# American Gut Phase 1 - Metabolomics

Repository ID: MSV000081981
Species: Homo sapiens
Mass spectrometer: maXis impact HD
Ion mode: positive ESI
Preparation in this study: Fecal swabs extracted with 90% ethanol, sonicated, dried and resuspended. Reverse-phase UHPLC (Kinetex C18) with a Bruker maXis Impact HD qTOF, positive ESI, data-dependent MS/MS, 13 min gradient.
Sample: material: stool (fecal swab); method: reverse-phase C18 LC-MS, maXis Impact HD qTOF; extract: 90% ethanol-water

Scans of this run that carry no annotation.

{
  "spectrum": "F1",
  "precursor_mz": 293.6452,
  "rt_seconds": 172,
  "mz_array": [89.0601, 145.0178, 161.0651, 163.0286, 166.0947, 174.0704, 181.0402, 183.0781, 189.0433, 196.0856, 205.0903, 207.0546, 218.0954, 225.0688, 233.0712, 240.1124, 249.1179, 251.0801, 255.0722, 259.0901, 262.1273, 271.1309, 277.0974, 278.1017],
  "intensity_array": [134, 95, 172, 445, 63, 131, 168, 89, 374, 255, 127, 373, 83, 66, 289, 75, 306, 393, 82, 53, 50, 1000, 382, 66]
}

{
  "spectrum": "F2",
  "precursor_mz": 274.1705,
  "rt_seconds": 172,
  "mz_array": [80.0550, 81.0670, 87.0434, 89.0598, 102.0679, 105.0333, 106.0352, 107.0783, 115.0745, 124.0801, 128.9837, 133.0845, 142.0878, 151.0336, 155.1005, 177.1117, 191.1780, 195.1236, 198.0509, 199.1213, 209.0350, 228.9774, 229.9933, 251.0213, 257.1083, 265.1637, 274.1676],
  "intensity_array": [124, 45, 49, 1000, 291, 60, 52, 76, 72, 138, 47, 550, 60, 78, 126, 204, 54, 93, 74, 80, 45, 52, 68, 43, 43, 58, 80]
}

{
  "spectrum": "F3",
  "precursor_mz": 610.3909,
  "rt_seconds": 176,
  "mz_array": [89.0598, 133.0856, 177.1120, 591.3589, 592.3612, 608.3853, 610.3912],
  "intensity_array": [289, 296, 115, 425, 120, 1000, 62]
}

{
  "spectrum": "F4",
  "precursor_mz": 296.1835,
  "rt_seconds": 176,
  "mz_array": [80.0549, 87.0452, 89.0602, 90.0618, 102.0680, 111.0746, 124.0798, 133.0857, 134.0885, 155.0995, 164.1033, 168.1076, 175.0946, 177.1117, 178.1161, 195.1235, 221.1373, 265.1645, 266.1780],
  "intensity_array": [369, 45, 986, 78, 250, 89, 168, 1000, 78, 182, 60, 61, 58, 421, 73, 45, 40, 58, 49]
}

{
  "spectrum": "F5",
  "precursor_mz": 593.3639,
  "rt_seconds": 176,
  "mz_array": [87.0444, 89.0597, 131.0700, 133.0856, 134.0889, 175.0962, 177.1121, 221.1376, 265.1648, 309.1894, 353.2180, 547.3313, 591.3583, 593.3636],
  "intensity_array": [48, 494, 45, 688, 42, 44, 411, 146, 96, 62, 52, 43, 1000, 58]
}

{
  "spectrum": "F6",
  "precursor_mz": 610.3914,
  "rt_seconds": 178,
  "mz_array": [89.0598, 133.0856, 177.1118, 591.3575, 592.3607, 608.3849, 610.3906],
  "intensity_array": [220, 283, 117, 449, 129, 1000, 60]
}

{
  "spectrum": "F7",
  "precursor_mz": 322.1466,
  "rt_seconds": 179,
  "mz_array": [89.0585, 103.0746, 139.0543, 146.0412, 158.1017, 161.0213, 171.1337, 174.0718, 177.0629, 178.9858, 181.0605, 184.0865, 205.0692, 205.0896, 218.0957, 218.9798, 219.0242, 225.0437, 225.0943, 227.0996, 233.0658, 247.0260, 251.0839, 257.0968, 263.1233, 265.1160, 271.1324, 271.1722, 283.1461, 293.0593, 299.1578, 309.1529, 319.9142, 322.1477],
  "intensity_array": [282, 99, 69, 201, 93, 66, 63, 201, 135, 99, 279, 117, 84, 96, 81, 72, 72, 84, 84, 96, 75, 84, 78, 90, 84, 90, 201, 117, 69, 90, 156, 105, 69, 1000]
}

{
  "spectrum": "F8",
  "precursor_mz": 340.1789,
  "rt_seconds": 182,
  "mz_array": [88.0512, 89.0598, 120.0468, 129.0560, 133.0872, 142.0670, 166.0910, 177.1109, 195.0606, 197.1195, 199.0972, 203.0656, 207.0518, 210.1176, 211.0494, 221.1127, 222.1459, 235.2438, 295.1190, 303.1065, 307.1667, 316.1550, 329.6899, 330.1832, 337.1667, 337.6686, 338.1712, 338.6719, 340.1786],
  "intensity_array": [6, 40, 6, 5, 21, 7, 16, 10, 6, 5, 12, 5, 6, 17, 6, 7, 10, 7, 5, 6, 6, 12, 20, 10, 6, 21, 42, 22, 1000]
}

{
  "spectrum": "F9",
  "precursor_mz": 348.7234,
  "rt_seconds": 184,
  "mz_array": [80.0549, 87.0412, 89.0599, 90.0622, 102.0689, 124.0811, 133.0858, 144.0778, 146.0930, 155.0991, 166.0900, 177.1124, 178.1160, 188.1048, 199.1251, 221.1379, 265.1641, 340.2067],
  "intensity_array": [104, 48, 1000, 41, 94, 156, 931, 98, 64, 171, 147, 656, 41, 67, 124, 141, 65, 135]
}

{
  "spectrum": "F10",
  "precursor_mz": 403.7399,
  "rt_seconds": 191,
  "mz_array": [89.0601, 90.0617, 124.0810, 133.0854, 134.0875, 144.0786, 155.1017, 163.0277, 166.0903, 175.0911, 177.1127, 178.1167, 188.1036, 189.0444, 199.1254, 207.0576, 210.1171, 221.1401, 232.1299, 233.0695, 240.1115, 243.1572, 254.1406, 276.1554, 277.0935, 283.1731, 298.1699, 309.1916, 381.1981, 384.2360, 384.7376, 392.7526, 393.2508, 395.2278, 395.7273],
  "intensity_array": [1000, 64, 49, 807, 46, 373, 64, 48, 506, 56, 416, 80, 545, 55, 86, 64, 388, 109, 207, 50, 78, 64, 118, 48, 50, 46, 58, 52, 127, 208, 247, 57, 72, 639, 256]
}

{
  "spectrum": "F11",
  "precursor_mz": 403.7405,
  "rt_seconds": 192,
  "mz_array": [87.0467, 89.0591, 102.0682, 133.0855, 134.0887, 144.0770, 145.0148, 155.1000, 166.0905, 177.1132, 188.1038, 199.1272, 207.0552, 210.1164, 221.1386, 232.1285, 243.1519, 254.1437, 265.1638, 276.1545, 277.0945, 283.1715, 309.1903, 384.2398, 384.7386, 385.2404, 392.7467, 393.2490, 395.2262, 395.7292, 396.2315],
  "intensity_array": [59, 1000, 50, 746, 50, 412, 45, 48, 435, 514, 349, 76, 52, 358, 324, 278, 71, 127, 104, 88, 70, 54, 49, 211, 173, 52, 66, 77, 658, 318, 60]
}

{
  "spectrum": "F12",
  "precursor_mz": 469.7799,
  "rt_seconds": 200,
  "mz_array": [87.0449, 89.0597, 133.0856, 134.0904, 144.0769, 155.0994, 166.0911, 177.1118, 188.1037, 199.1251, 210.1162, 221.1416, 232.1288, 243.1490, 254.1449, 265.1667, 276.1554, 283.1745, 298.1693, 320.1812, 397.2542, 417.2427, 450.2773, 458.7881, 459.2940, 461.2671, 461.7697, 462.2699, 467.2974],
  "intensity_array": [126, 1000, 988, 109, 183, 124, 468, 748, 509, 104, 343, 117, 304, 111, 264, 201, 203, 63, 71, 72, 72, 76, 176, 249, 98, 800, 380, 77, 80]
}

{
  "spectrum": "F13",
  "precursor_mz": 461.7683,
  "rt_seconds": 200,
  "mz_array": [87.0453, 89.0597, 90.0632, 102.0668, 117.0924, 131.0670, 133.0855, 134.0901, 144.0779, 155.1000, 164.1069, 166.0895, 175.0945, 177.1127, 178.1149, 188.1040, 199.1258, 210.1189, 221.1372, 232.1303, 239.1510, 254.1389, 265.1667, 283.1763, 331.1698, 450.2770, 450.7793],
  "intensity_array": [119, 1000, 68, 52, 61, 58, 934, 161, 161, 126, 45, 348, 78, 564, 79, 289, 169, 181, 183, 128, 45, 103, 72, 72, 50, 57, 73]
}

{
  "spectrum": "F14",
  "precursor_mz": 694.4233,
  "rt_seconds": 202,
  "mz_array": [85.0638, 87.0437, 88.0462, 89.0606, 117.0756, 133.0873, 177.1119, 201.0412, 219.1366, 220.1141, 259.1281, 308.1243, 309.1977, 319.8935, 333.0158, 354.9375, 364.9737, 395.2313, 415.9708, 416.0861, 429.1828, 442.2777, 449.2648, 483.2819, 485.1512, 553.2329, 617.1918, 617.3275, 623.8802, 625.2169, 642.8594, 677.3992, 678.3168, 682.3641, 682.8588, 694.4224],
  "intensity_array": [71, 419, 67, 189, 55, 168, 124, 48, 50, 52, 59, 65, 52, 80, 48, 57, 50, 50, 48, 52, 55, 59, 55, 54, 71, 48, 55, 65, 61, 82, 55, 101, 76, 54, 57, 1000]
}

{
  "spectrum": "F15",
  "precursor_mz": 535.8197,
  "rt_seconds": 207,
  "mz_array": [89.0595, 90.0626, 117.0901, 124.0828, 131.0699, 133.0857, 134.0927, 144.0782, 166.0921, 177.1122, 188.1028, 193.0498, 199.1248, 210.1168, 221.1393, 232.1308, 254.1437, 265.1638, 276.1584, 295.6850, 298.1674, 317.7038, 351.1924, 516.3092, 516.8207, 524.8293, 525.3309, 525.8301, 527.3052, 527.8101, 528.3090, 535.8200],
  "intensity_array": [730, 54, 45, 77, 67, 1000, 47, 214, 219, 496, 240, 68, 57, 199, 168, 193, 216, 122, 176, 55, 45, 47, 57, 132, 129, 332, 277, 76, 697, 489, 170, 686]
}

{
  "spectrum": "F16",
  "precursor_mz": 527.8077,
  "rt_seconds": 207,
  "mz_array": [80.0549, 87.0454, 89.0596, 102.0671, 117.0896, 133.0855, 134.0874, 144.0774, 146.0891, 155.0985, 164.1038, 166.0911, 177.1126, 188.1014, 199.1254, 210.1188, 221.1392, 232.1283, 243.1537, 254.1449, 261.1311, 265.1637, 327.2023, 353.2159, 516.3167, 520.2798, 524.8258, 525.3348, 527.8027],
  "intensity_array": [67, 95, 1000, 46, 51, 783, 92, 133, 55, 90, 53, 280, 582, 246, 139, 255, 256, 174, 117, 122, 44, 82, 45, 48, 41, 48, 46, 47, 43]
}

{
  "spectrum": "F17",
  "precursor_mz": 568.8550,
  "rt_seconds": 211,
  "mz_array": [87.0449, 89.0596, 102.0690, 117.0892, 124.0811, 131.0734, 133.0856, 134.0916, 144.0784, 146.0963, 155.0990, 166.0914, 177.1128, 178.1162, 188.1033, 199.1259, 210.1180, 221.1382, 232.1263, 239.1497, 243.1505, 254.1439, 265.1671, 276.1577, 287.1758, 298.1724, 309.1919, 353.2193, 560.3425, 560.8383, 567.3005, 568.8575],
  "intensity_array": [48, 902, 49, 61, 84, 59, 1000, 62, 92, 49, 95, 212, 557, 109, 219, 125, 210, 321, 121, 58, 179, 169, 143, 59, 59, 83, 69, 49, 104, 51, 463, 145]
}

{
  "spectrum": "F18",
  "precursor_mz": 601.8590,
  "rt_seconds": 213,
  "mz_array": [89.0594, 124.0820, 133.0854, 144.0784, 166.0909, 177.1118, 188.1042, 199.1267, 210.1170, 221.1379, 230.1516, 232.1281, 254.1418, 265.1624, 276.1538, 298.1705, 353.2163, 571.3339, 582.3585, 590.8676, 591.3671, 591.8748, 592.3708, 593.3475, 593.8481, 594.3483, 594.8496, 599.3815, 599.8854, 601.8606],
  "intensity_array": [428, 42, 644, 69, 83, 328, 116, 91, 151, 102, 64, 165, 101, 50, 39, 45, 42, 49, 84, 351, 224, 68, 53, 599, 285, 149, 39, 337, 256, 1000]
}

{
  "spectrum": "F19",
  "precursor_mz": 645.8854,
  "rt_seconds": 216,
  "mz_array": [87.0450, 89.0598, 117.0924, 124.0812, 131.0690, 133.0855, 134.0916, 144.0770, 155.0996, 166.0918, 177.1134, 178.1183, 188.1057, 221.1377, 222.1422, 230.1536, 232.1293, 255.1408, 265.1661, 274.1841, 276.1540, 298.1658, 339.7172, 612.8785, 626.8775, 634.8997, 635.3999, 635.8940, 636.3989, 636.8948, 637.3725, 637.8804, 643.4122, 643.9109, 644.0135, 645.8823],
  "intensity_array": [77, 473, 67, 114, 44, 637, 75, 221, 85, 139, 364, 69, 57, 204, 49, 46, 54, 40, 48, 47, 85, 65, 80, 46, 79, 435, 244, 112, 96, 42, 261, 318, 839, 497, 70, 1000]
}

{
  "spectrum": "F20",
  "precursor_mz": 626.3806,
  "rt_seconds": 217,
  "mz_array": [80.0556, 89.0600, 102.0687, 133.0856, 146.0938, 155.0997, 177.1110, 199.1250, 221.1386, 243.1537, 254.1441, 265.1639, 332.9557, 541.0035, 615.3555, 615.8608, 619.8768, 622.0272, 623.0319, 623.8715, 624.0353, 624.3773, 624.8724],
  "intensity_array": [57, 375, 45, 480, 44, 41, 229, 74, 157, 73, 50, 60, 50, 50, 46, 87, 45, 69, 1000, 157, 213, 87, 62]
}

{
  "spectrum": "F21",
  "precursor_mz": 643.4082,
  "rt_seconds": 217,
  "mz_array": [87.0429, 89.0594, 124.0812, 131.0717, 133.0848, 134.0868, 135.0888, 144.0787, 166.0906, 177.1123, 188.1039, 210.1179, 221.1391, 232.1298, 239.1514, 254.1464, 276.1533, 295.6917, 317.7063, 353.2199, 612.8893, 626.3749, 626.8948, 634.8936, 635.3928, 635.8987, 636.4128, 637.3715, 637.8738, 643.4088],
  "intensity_array": [99, 908, 129, 111, 1000, 106, 89, 198, 134, 814, 122, 88, 176, 161, 91, 68, 124, 104, 70, 68, 84, 105, 106, 532, 325, 182, 80, 466, 221, 760]
}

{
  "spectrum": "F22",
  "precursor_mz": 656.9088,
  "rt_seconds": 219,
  "mz_array": [87.0453, 89.0598, 102.0684, 117.0938, 124.0830, 131.0711, 132.0763, 133.0858, 144.0751, 166.0897, 177.1120, 179.1097, 188.1026, 191.0916, 199.1211, 221.1395, 222.1412, 232.1311, 243.1512, 252.1658, 254.1382, 265.1671, 287.1777, 295.6981, 353.2170, 397.2466, 626.3785, 645.3538, 648.3937, 648.8861, 649.3900, 653.3794, 653.8771, 654.3792, 655.3499, 656.9019],
  "intensity_array": [134, 562, 67, 57, 48, 83, 53, 1000, 58, 59, 442, 51, 125, 49, 82, 208, 64, 75, 116, 60, 51, 111, 49, 98, 99, 97, 54, 51, 130, 53, 59, 77, 169, 88, 324, 203]
}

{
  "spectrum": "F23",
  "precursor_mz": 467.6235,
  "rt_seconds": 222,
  "mz_array": [80.0554, 87.0455, 89.0594, 102.0671, 124.0817, 125.0942, 133.0853, 134.0890, 144.0787, 146.0909, 153.0893, 155.0998, 166.0865, 168.1065, 177.1118, 178.1142, 188.1038, 197.1229, 199.1283, 210.1129, 215.1280, 216.1304, 221.1361, 232.1282, 243.1497, 265.1647, 276.1522, 283.1743, 298.1670, 313.1462, 347.2057, 375.1979, 415.2435, 435.2544, 453.2742, 460.2790],
  "intensity_array": [261, 85, 739, 135, 135, 60, 1000, 132, 222, 135, 56, 300, 107, 180, 608, 63, 95, 83, 156, 76, 832, 79, 350, 54, 80, 145, 60, 58, 61, 61, 65, 65, 62, 254, 99, 58]
}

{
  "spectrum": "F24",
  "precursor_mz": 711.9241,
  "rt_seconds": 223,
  "mz_array": [89.0597, 90.0654, 102.0660, 124.0825, 133.0871, 135.1031, 144.0778, 155.0986, 175.0745, 175.1002, 177.1107, 178.1104, 221.1355, 243.1493, 254.1408, 276.1577, 302.8667, 344.2252, 397.0506, 397.2480, 525.2809, 580.6703, 591.1237, 597.3291, 642.3686, 670.4173, 700.9334, 700.9972, 701.4302, 702.4120, 703.4137, 703.9164, 709.4531, 709.9492, 710.3915, 711.9214],
  "intensity_array": [543, 73, 134, 51, 416, 94, 72, 75, 66, 87, 283, 52, 199, 54, 83, 58, 55, 54, 51, 52, 62, 59, 59, 54, 59, 93, 199, 52, 244, 51, 113, 149, 665, 392, 70, 1000]
}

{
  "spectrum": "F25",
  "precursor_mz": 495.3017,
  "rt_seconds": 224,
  "mz_array": [80.0564, 89.0595, 117.0944, 124.0817, 133.0856, 144.0768, 155.0965, 163.0294, 166.0896, 177.1126, 178.1151, 188.1005, 199.0944, 199.1239, 210.1173, 219.1217, 221.1382, 232.1293, 243.1489, 254.1465, 265.1659, 270.8374, 276.1584, 298.1721, 302.1866, 315.2067, 481.2491, 481.9207, 486.5848, 489.9360],
  "intensity_array": [279, 907, 113, 222, 1000, 524, 313, 102, 311, 660, 109, 206, 134, 177, 429, 245, 386, 263, 279, 104, 179, 98, 168, 154, 98, 136, 118, 106, 123, 152]
}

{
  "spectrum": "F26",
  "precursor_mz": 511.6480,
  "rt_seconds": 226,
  "mz_array": [80.0550, 87.0419, 89.0596, 90.0623, 102.0683, 103.0406, 111.0719, 124.0809, 133.0856, 144.0780, 146.0932, 155.1001, 166.0896, 175.0980, 177.1118, 188.1015, 197.1196, 199.1270, 210.1172, 215.1265, 221.1392, 232.1328, 243.1509, 254.1464, 259.1569, 265.1670, 276.1204, 303.1798, 327.1977, 347.2038, 479.2859, 480.2882, 497.2952, 508.5889],
  "intensity_array": [112, 44, 715, 52, 123, 47, 54, 142, 660, 126, 95, 170, 182, 60, 367, 95, 52, 107, 67, 1000, 110, 69, 143, 95, 80, 52, 44, 103, 43, 62, 177, 44, 215, 41]
}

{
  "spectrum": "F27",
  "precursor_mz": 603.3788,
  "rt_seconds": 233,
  "mz_array": [89.0597, 133.0853, 177.1113, 178.1193, 189.1133, 197.1184, 215.1274, 216.1287, 221.1360, 259.1532, 303.1778, 347.2172, 567.3388, 568.3436, 585.3431, 586.3464, 600.0049, 601.3402, 601.6778, 603.3762],
  "intensity_array": [183, 172, 108, 55, 45, 70, 1000, 137, 67, 113, 199, 68, 183, 94, 236, 77, 48, 137, 139, 246]
}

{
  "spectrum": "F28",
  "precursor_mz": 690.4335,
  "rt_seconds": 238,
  "mz_array": [89.0608, 122.1085, 125.0975, 133.0839, 177.1137, 210.1181, 215.1297, 231.1260, 259.1513, 260.1494, 303.1818, 339.1636, 345.1455, 351.1079, 391.1221, 417.2385, 427.0511, 434.0709, 479.2865, 489.1649, 523.3271, 673.4016, 674.3951, 687.1954, 690.4283],
  "intensity_array": [122, 43, 37, 136, 81, 51, 917, 37, 123, 42, 119, 40, 41, 46, 44, 49, 38, 46, 55, 37, 37, 63, 51, 43, 1000]
}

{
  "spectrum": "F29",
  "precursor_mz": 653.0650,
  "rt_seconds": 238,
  "mz_array": [80.0552, 89.0044, 89.0606, 107.0756, 117.0928, 121.1024, 122.0663, 131.0688, 133.0861, 144.0779, 155.1023, 166.0857, 172.0750, 177.1124, 178.1198, 179.0901, 182.0248, 199.1266, 217.1399, 219.1219, 221.1413, 232.1308, 243.1589, 265.1681, 272.1639, 287.1733, 295.1401, 331.6815, 336.8696, 402.2037, 446.0632, 508.2971, 527.2827, 634.4003, 650.3687, 651.3533],
  "intensity_array": [200, 99, 618, 127, 70, 68, 70, 76, 1000, 154, 141, 70, 110, 690, 124, 86, 70, 173, 95, 133, 135, 137, 68, 78, 74, 137, 78, 76, 80, 91, 78, 72, 74, 74, 84, 388]
}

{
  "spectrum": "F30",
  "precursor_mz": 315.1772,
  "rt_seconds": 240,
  "mz_array": [99.9855, 113.0942, 135.1126, 141.1259, 149.0613, 155.1458, 181.0954, 201.1248, 204.0845, 205.0983, 212.8908, 225.0190, 225.1513, 229.1350, 240.0968, 240.1288, 256.1003, 256.1907, 258.8696, 269.0058, 273.0355, 278.1635, 284.9228, 289.1580, 295.1700, 313.1703, 315.1786],
  "intensity_array": [55, 68, 53, 75, 113, 65, 55, 63, 60, 48, 58, 68, 88, 40, 58, 45, 73, 45, 58, 68, 48, 60, 45, 88, 55, 60, 1000]
}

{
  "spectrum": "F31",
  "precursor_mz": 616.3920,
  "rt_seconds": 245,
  "mz_array": [87.0452, 89.0597, 133.0847, 177.1144, 210.9169, 211.1337, 212.9152, 225.9300, 227.9292, 229.1452, 230.1459, 243.9426, 245.9368, 246.9228, 247.9362, 269.9360, 273.1685, 285.9495, 287.9465, 290.9284, 309.9473, 311.9436, 317.1957, 318.2059, 331.9537, 333.9525, 351.9569, 393.9633, 413.9788, 415.9691, 457.9833, 475.9990, 540.0062, 558.0232, 563.3066, 616.3979],
  "intensity_array": [69, 127, 155, 105, 78, 82, 97, 63, 105, 1000, 92, 87, 154, 72, 69, 147, 125, 139, 162, 121, 92, 82, 84, 91, 151, 70, 109, 100, 96, 96, 65, 134, 137, 106, 63, 625]
}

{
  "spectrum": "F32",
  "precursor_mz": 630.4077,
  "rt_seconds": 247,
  "mz_array": [87.0442, 89.0621, 131.0678, 133.0856, 155.1019, 166.0904, 177.1116, 196.1370, 199.1334, 200.1344, 221.1425, 243.1565, 297.1223, 454.3029, 595.3619, 630.4069],
  "intensity_array": [56, 159, 44, 88, 67, 73, 48, 44, 1000, 195, 43, 54, 41, 42, 82, 492]
}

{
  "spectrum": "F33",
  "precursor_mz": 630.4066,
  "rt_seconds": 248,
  "mz_array": [80.0576, 87.0435, 89.0610, 117.0938, 133.0869, 137.0967, 144.0731, 177.1174, 199.1332, 200.1384, 212.1286, 265.1649, 307.8558, 355.2366, 591.1717, 595.3616, 596.3600, 630.4052],
  "intensity_array": [52, 68, 270, 50, 327, 41, 45, 66, 1000, 253, 42, 49, 46, 48, 41, 164, 44, 483]
}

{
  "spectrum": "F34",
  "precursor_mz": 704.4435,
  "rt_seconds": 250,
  "mz_array": [87.0418, 89.0578, 94.0378, 109.0959, 120.0427, 127.1088, 133.0849, 135.0795, 139.1176, 185.1149, 187.1345, 195.0783, 195.1156, 203.1315, 216.8783, 229.1428, 230.1476, 243.1591, 273.1669, 300.1749, 311.2017, 317.1962, 344.2286, 361.2189, 459.2802, 470.1750, 472.9246, 523.2175, 585.3887, 602.5574, 608.3531, 644.0131, 644.9967, 701.7341, 702.4489, 704.4505],
  "intensity_array": [68, 72, 70, 81, 68, 65, 181, 65, 65, 65, 65, 81, 70, 68, 74, 754, 227, 109, 133, 111, 74, 137, 68, 74, 74, 72, 68, 76, 76, 96, 85, 120, 74, 70, 70, 1000]
}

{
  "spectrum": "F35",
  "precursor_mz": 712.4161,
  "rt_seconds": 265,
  "mz_array": [89.0621, 124.0814, 130.9975, 133.0899, 139.1126, 143.1010, 155.1009, 189.1644, 196.9042, 215.1832, 232.1284, 236.2648, 245.1780, 293.1208, 298.2737, 354.2151, 365.1567, 375.1924, 379.1636, 385.0924, 385.1274, 471.2525, 479.2532, 553.1413, 565.6533, 574.6898, 589.1565, 595.2156, 611.3184, 622.4969, 655.1929, 709.2789, 709.4329, 710.1761, 710.3853, 712.4177],
  "intensity_array": [30, 38, 36, 77, 73, 34, 44, 34, 37, 31, 33, 49, 31, 38, 33, 30, 31, 37, 33, 72, 29, 34, 33, 41, 31, 36, 34, 29, 30, 46, 35, 35, 55, 31, 77, 1000]
}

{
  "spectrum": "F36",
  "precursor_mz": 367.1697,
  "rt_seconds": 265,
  "mz_array": [107.0842, 113.0587, 121.1024, 124.1148, 137.0931, 143.1063, 154.9834, 158.9303, 159.0789, 165.1262, 185.0955, 188.9215, 198.9665, 215.9120, 237.1797, 247.1345, 249.1402, 251.9515, 275.8342, 307.1538, 308.1569, 308.2000, 313.8904, 327.0893, 334.1426, 339.0145, 365.1660, 365.1961, 365.2469, 367.1726],
  "intensity_array": [43, 37, 40, 30, 30, 85, 32, 33, 47, 104, 30, 45, 35, 30, 28, 109, 55, 32, 32, 107, 48, 45, 37, 32, 52, 37, 120, 74, 27, 1000]
}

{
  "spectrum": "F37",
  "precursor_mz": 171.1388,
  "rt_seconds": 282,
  "mz_array": [102.0579, 107.0181, 112.1176, 145.0476, 150.0201, 153.1326, 171.1382],
  "intensity_array": [53, 104, 139, 83, 81, 76, 1000]
}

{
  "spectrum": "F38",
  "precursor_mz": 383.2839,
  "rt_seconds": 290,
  "mz_array": [171.1381, 172.1421, 365.2549],
  "intensity_array": [1000, 107, 136]
}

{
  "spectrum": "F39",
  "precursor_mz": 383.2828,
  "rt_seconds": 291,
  "mz_array": [171.1382, 172.1410, 365.2527],
  "intensity_array": [1000, 149, 110]
}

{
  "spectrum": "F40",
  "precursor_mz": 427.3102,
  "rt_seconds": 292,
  "mz_array": [171.1381, 172.1416, 409.2792],
  "intensity_array": [1000, 115, 154]
}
